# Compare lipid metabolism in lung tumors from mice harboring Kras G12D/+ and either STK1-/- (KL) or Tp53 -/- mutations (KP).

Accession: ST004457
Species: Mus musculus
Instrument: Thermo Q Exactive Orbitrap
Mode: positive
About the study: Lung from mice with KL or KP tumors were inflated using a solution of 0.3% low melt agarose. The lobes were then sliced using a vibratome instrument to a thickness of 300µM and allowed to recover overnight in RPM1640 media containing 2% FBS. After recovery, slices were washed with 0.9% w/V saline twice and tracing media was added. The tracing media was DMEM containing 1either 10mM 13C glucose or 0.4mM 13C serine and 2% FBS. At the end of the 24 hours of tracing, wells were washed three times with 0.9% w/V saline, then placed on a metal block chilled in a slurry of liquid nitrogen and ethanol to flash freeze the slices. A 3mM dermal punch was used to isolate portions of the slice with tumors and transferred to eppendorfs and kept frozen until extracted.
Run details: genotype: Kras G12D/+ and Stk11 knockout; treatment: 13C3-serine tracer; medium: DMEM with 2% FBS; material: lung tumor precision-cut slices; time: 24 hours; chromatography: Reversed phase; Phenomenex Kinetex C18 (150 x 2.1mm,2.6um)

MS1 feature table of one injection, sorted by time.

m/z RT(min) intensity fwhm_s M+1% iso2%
788.663 12.56 7.8e5 7 - -
713.515 12.56 7.0e5 3 - -
1426.121 12.56 6.4e5 4 - -
820.622 12.57 5.7e6 7 51 17
684.203 12.57 3.7e6 4 57 38
1422.126 12.57 2.2e6 5 121 47
816.552 12.57 9.5e5 6 - -
538.539 12.57 8.3e5 7 - -
826.677 12.57 7.8e5 5 - -
1549.232 12.57 7.6e5 4 101 -
1496.103 12.57 6.4e5 3 80 -
1541.212 12.57 6.4e5 7 - -
1539.205 12.57 6.0e5 6 - -
1512.136 12.58 1.2e6 17 - -
874.632 12.58 1.0e6 6 64 -
1438.115 12.58 9.0e5 6 - -
908.799 12.58 5.6e5 4 - -
910.822 12.58 3.0e6 30 82 -
796.620 12.58 2.9e6 5 - -
778.576 12.58 1.8e6 5 68 -
1436.105 12.58 1.4e6 6 - -
1405.084 12.58 1.4e6 4 - -
1462.160 12.58 1.2e6 5 86 -
570.509 12.58 1.2e6 6 - -
828.642 12.58 1.0e6 7 - -
1470.089 12.58 7.6e5 3 122 -
1446.127 12.58 6.2e5 8 - -
716.596 12.58 6.0e5 5 - -
1526.153 12.58 5.8e5 3 - -
798.656 12.59 2.3e6 7 42 -
1472.143 12.59 1.6e6 5 90 -
561.524 12.59 1.5e6 5 44 -
661.613 12.59 1.2e6 6 - -
773.701 12.59 1.1e6 5 - -
662.617 12.59 1.0e6 5 - -
1420.113 12.59 9.6e5 5 85 -
850.653 12.59 9.0e5 6 58 -
745.669 12.59 8.0e5 8 - -
886.632 12.59 7.8e5 6 - -
924.803 12.59 7.4e5 14 - -
536.475 12.59 6.7e5 6 - -
840.574 12.59 6.6e5 5 - -
575.541 12.60 4.3e6 5 35 -
808.621 12.60 8.1e5 7 - -
692.523 12.60 6.5e5 4 - -
774.542 12.61 3.0e6 6 52 -
1466.188 12.61 2.7e6 6 94 40
1454.096 12.61 2.0e6 5 78 72
1404.080 12.61 1.9e6 5 - -
978.849 12.61 1.7e6 19 - -
611.540 12.61 1.3e6 7 - -
1490.190 12.61 1.2e6 4 82 -
1505.119 12.61 1.1e6 4 - -
1313.868 12.61 9.9e5 4 53 -
1448.143 12.61 9.1e5 4 81 -
540.504 12.62 5.4e6 5 42 -
797.653 12.62 4.5e6 6 - -
882.755 12.62 4.0e6 18 - -
951.821 12.62 1.6e6 23 - -
535.472 12.62 1.3e6 5 - -
1437.109 12.62 1.3e6 4 - -
1406.092 12.62 8.3e5 5 56 -
1191.810 12.62 8.3e5 5 62 -
815.554 12.62 6.0e5 9 - -
666.567 12.63 1.1e6 5 - -
812.544 12.63 1.0e6 10 - -
711.496 12.63 8.5e5 5 - -
816.588 12.63 8.4e5 4 - -
990.746 12.63 6.1e5 4 - -
788.544 12.63 5.9e5 9 - -
756.635 12.64 2.9e6 6 51 24
850.632 12.64 1.5e6 7 54 -
613.480 12.64 1.2e6 4 - -
1492.205 12.64 1.2e6 6 122 -
850.767 12.64 7.5e5 9 - -
1520.107 12.64 6.7e5 6 - -
1500.170 12.64 5.8e5 3 - -
848.616 12.65 3.2e6 6 48 -
563.540 12.65 1.5e6 6 - -
689.514 12.65 1.3e6 5 63 -
1528.112 12.65 1.0e6 8 - -
1511.125 12.65 9.4e5 6 - -
1457.112 12.65 8.6e5 8 - -
810.745 12.65 7.0e5 10 - -
1450.155 12.65 6.9e5 4 72 -
1564.167 12.65 6.8e5 10 97 -
949.795 12.65 5.7e5 8 - -
685.436 12.65 2.4e6 5 49 -
798.541 12.65 2.4e6 6 57 -
1533.201 12.65 2.0e6 12 51 -
607.391 12.65 1.6e6 5 - -
1511.209 12.65 1.3e6 5 - -
608.395 12.65 1.1e6 4 - -
772.696 12.65 1.1e6 17 - -
836.543 12.65 7.9e5 12 - -
1478.097 12.65 7.2e5 8 106 -
732.590 12.66 5.2e6 14 46 -
863.636 12.66 2.3e6 15 - -
510.525 12.66 1.3e6 5 - -
723.511 12.66 1.1e6 6 - -
